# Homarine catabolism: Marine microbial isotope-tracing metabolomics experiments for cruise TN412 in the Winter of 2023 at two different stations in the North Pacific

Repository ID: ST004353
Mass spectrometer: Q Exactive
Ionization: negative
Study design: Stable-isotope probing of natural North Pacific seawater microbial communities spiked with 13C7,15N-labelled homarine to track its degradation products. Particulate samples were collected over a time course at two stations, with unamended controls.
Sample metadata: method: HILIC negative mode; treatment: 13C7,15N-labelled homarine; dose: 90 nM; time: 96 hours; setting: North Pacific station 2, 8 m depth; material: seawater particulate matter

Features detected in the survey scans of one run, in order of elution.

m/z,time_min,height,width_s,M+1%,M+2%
107.037,3.49,1.4e5,10,-,-
119.024,3.49,1.3e5,16,-,-
142.040,3.49,1.3e5,17,-,-
191.093,3.49,1.3e5,16,-,-
188.093,3.49,1.2e5,7,-,-
156.056,3.49,1.2e5,15,-,-
149.082,3.49,1.2e5,5,-,-
135.030,3.49,1.2e5,6,-,-
98.035,3.49,1.1e5,6,-,-
104.024,3.49,1.1e5,5,-,-
108.039,3.49,1.1e5,6,-,-
117.019,3.49,1.0e5,4,-,-
227.105,3.49,1.0e5,11,-,-
152.046,3.49,9.7e4,6,-,-
138.030,3.49,9.7e4,8,-,-
94.040,3.49,9.2e4,8,-,-
140.046,3.49,8.8e4,15,-,-
201.089,3.49,8.8e4,5,-,-
265.130,3.49,8.5e4,14,-,-
123.019,3.49,7.8e4,10,-,-
159.030,3.49,7.8e4,8,-,-
143.035,3.49,7.5e4,14,-,-
119.035,3.49,7.4e4,11,-,-
155.035,3.49,7.1e4,17,-,-
85.040,3.49,6.6e4,5,-,-
110.024,3.49,6.4e4,28,-,-
187.098,3.49,6.3e4,6,-,-
189.089,3.49,6.2e4,7,-,-
218.105,3.49,6.0e4,7,-,-
269.116,3.49,5.7e4,7,-,-
147.055,3.49,5.5e4,23,-,-
199.062,3.49,5.3e4,7,-,-
137.054,3.49,5.1e4,6,-,-
119.048,3.49,5.1e4,47,-,-
255.100,3.49,4.9e4,12,-,-
71.013,3.49,4.9e4,52,-,-
164.065,3.49,4.7e4,7,-,-
146.046,3.49,4.4e4,16,-,-
124.059,3.49,4.2e4,12,-,-
157.086,3.50,1.1e5,17,-,-
231.135,3.50,7.9e4,11,-,-
80.916,3.52,4.5e4,27,-,-
311.169,3.54,4.3e4,15,-,-
126.904,3.58,1.8e5,13,-,-
61.027,3.64,7.9e4,19,-,-
61.004,3.64,6.4e4,20,-,-
114.935,3.64,5.6e4,20,-,-
133.991,3.67,7.1e4,15,-,-
632.793,3.67,5.1e4,15,-,-
473.283,3.67,4.9e4,28,-,-
377.983,3.70,6.1e4,24,-,-
129.091,3.70,5.8e4,10,-,-
166.061,3.72,5.7e4,6,-,-
665.780,3.72,5.5e4,21,-,-
133.051,3.78,4.1e5,13,-,-
211.912,3.83,5.9e4,31,-,-
123.019,3.84,7.3e4,29,-,-
69.008,3.86,1.9e5,28,-,-
96.008,3.86,9.2e4,7,-,-
251.105,3.86,5.8e4,29,-,-
220.084,3.86,4.9e4,7,-,-
189.089,3.86,4.6e4,19,-,-
110.035,3.87,4.3e5,42,-,-
61.001,3.87,2.8e5,5,-,-
160.062,3.87,1.3e5,7,-,-
94.040,3.87,1.2e5,9,-,-
191.093,3.87,9.9e4,17,-,-
135.030,3.87,9.6e4,6,-,-
255.100,3.87,4.7e4,21,-,-
559.815,3.87,4.6e4,12,-,-
134.035,3.89,4.7e5,36,-,-
160.051,3.89,1.8e5,13,-,-
187.062,3.89,1.6e5,12,-,-
213.089,3.89,1.5e5,16,-,-
108.039,3.89,1.4e5,23,-,-
148.062,3.89,1.3e5,17,-,-
158.046,3.89,1.2e5,8,-,-
173.046,3.89,1.2e5,107,-,-
164.046,3.89,1.1e5,10,-,-
188.057,3.89,1.0e5,7,-,-
117.020,3.89,9.8e4,22,-,-
239.106,3.89,9.4e4,14,-,-
218.105,3.89,8.6e4,23,-,-
176.057,3.89,7.9e4,17,-,-
211.074,3.89,7.8e4,42,-,-
146.046,3.89,7.6e4,8,-,-
187.073,3.89,7.6e4,7,-,-
139.050,3.89,7.4e4,16,-,-
230.105,3.89,6.9e4,33,-,-
110.071,3.89,6.5e4,15,-,-
191.057,3.89,6.5e4,19,-,-
200.057,3.89,6.3e4,33,-,-
180.077,3.89,6.0e4,9,-,-
159.030,3.89,6.0e4,35,-,-
178.062,3.89,5.9e4,32,-,-
170.047,3.89,5.9e4,8,-,-
151.050,3.89,5.6e4,25,-,-
223.073,3.89,5.4e4,12,-,-
176.093,3.89,5.4e4,13,-,-
158.035,3.89,5.3e4,23,-,-
139.062,3.89,5.1e4,6,-,-
132.019,3.89,5.1e4,14,-,-
164.057,3.89,5.1e4,7,-,-
205.073,3.89,5.0e4,9,-,-
226.073,3.89,5.0e4,7,-,-
108.045,3.89,4.7e4,35,-,-
242.105,3.89,4.5e4,9,-,-
158.054,3.89,4.5e4,30,-,-
218.068,3.89,4.4e4,11,-,-
187.098,3.89,4.3e4,42,-,-
136.990,3.92,5.5e4,14,-,-
87.044,3.94,2.6e5,104,-,-
94.029,3.94,1.3e5,28,-,-
119.024,3.94,1.3e5,19,-,-
199.073,3.94,1.0e5,20,-,-
193.073,3.94,6.8e4,15,-,-
147.056,3.94,6.7e4,12,-,-
179.057,3.94,6.0e4,33,-,-
178.073,3.94,5.8e4,11,-,-
199.062,3.94,5.4e4,6,-,-
154.061,3.94,5.3e4,24,-,-
115.050,3.94,4.3e4,40,-,-
152.082,3.94,4.2e4,23,-,-
125.071,3.95,6.0e4,33,-,-
215.094,3.95,5.3e4,16,-,-
252.100,3.95,4.7e4,16,-,-
207.088,3.97,4.4e4,20,-,-
131.043,3.98,5.6e4,23,-,-
137.071,3.98,5.3e4,22,-,-
137.035,4.00,2.5e5,32,-,-
121.059,4.00,7.4e4,25,-,-
122.054,4.00,5.3e4,62,-,-
187.108,4.01,1.1e5,23,-,-
148.924,4.01,7.0e4,11,-,-
143.035,4.01,6.5e4,19,-,-
83.043,4.01,4.6e4,15,-,-
150.921,4.03,7.2e4,11,-,-
93.028,4.03,6.4e4,18,-,-
80.916,4.03,6.1e4,27,-,-
184.007,4.03,4.4e4,19,-,-
97.003,4.03,4.3e4,40,-,-
139.062,4.04,4.6e4,5,-,-
579.811,4.04,4.5e4,12,-,-
138.019,4.04,4.4e4,10,-,-
249.977,4.06,3.8e5,377,-,-
111.019,4.06,1.6e5,36,-,-
61.027,4.06,6.7e4,18,-,-
71.013,4.06,5.6e4,23,-,-
377.983,4.06,4.8e4,8,-,-
119.060,4.07,1.6e5,45,-,-
146.054,4.07,6.5e4,24,-,-
149.082,4.09,8.5e4,20,-,-
134.054,4.09,4.6e4,6,-,-
718.761,4.12,5.8e4,28,-,-
129.091,4.12,4.3e4,8,-,-
122.024,4.14,3.1e5,18,11,-
76.987,4.14,2.8e5,4,-,-
284.268,4.14,1.0e5,167,-,-
112.051,4.14,7.5e4,17,-,-
119.043,4.14,6.5e4,5,-,-
76.003,4.14,6.2e4,53,-,-
112.039,4.14,4.9e4,26,-,-
116.034,4.14,4.2e4,10,-,-
473.283,4.15,4.3e4,28,-,-
86.024,4.18,3.1e5,81,-,-
125.035,4.18,1.5e5,60,-,-
84.019,4.18,9.7e4,28,-,-
166.062,4.18,8.0e4,13,-,-
208.110,4.18,6.6e4,29,-,-
242.105,4.18,5.6e4,12,-,-
193.073,4.18,5.6e4,7,-,-
96.044,4.18,5.4e4,48,-,-
108.032,4.18,5.1e4,22,-,-
73.016,4.18,4.4e4,11,-,-
93.045,4.20,1.6e5,33,-,-
61.036,4.24,7.5e4,37,-,-
61.003,4.24,6.7e4,9,-,-
72.008,4.24,5.7e4,36,-,-
172.070,4.24,4.4e4,13,-,-
143.070,4.26,7.9e4,16,-,-
243.100,4.26,6.5e4,40,-,-
212.132,4.26,4.3e4,22,-,-
61.027,4.29,8.5e4,7,-,-
96.959,4.29,5.6e4,8,-,-
211.912,4.29,5.1e4,12,-,-
61.017,4.30,2.8e5,6,-,-
119.048,4.33,4.8e4,29,-,-
135.944,4.35,1.8e5,98,-,-
114.935,4.35,5.2e4,11,-,-
559.815,4.37,5.7e4,7,-,-
110.975,4.38,2.1e5,10,-,-
168.060,4.40,5.2e4,9,-,-
151.039,4.40,4.3e4,55,-,-
61.002,4.41,1.5e5,8,-,-
72.008,4.43,4.5e4,9,-,-
89.013,4.44,2.1e5,61,-,-
61.027,4.44,7.3e4,17,-,-
172.070,4.44,5.3e4,12,-,-
257.115,4.44,4.6e4,11,-,-
172.051,4.44,4.3e4,14,-,-
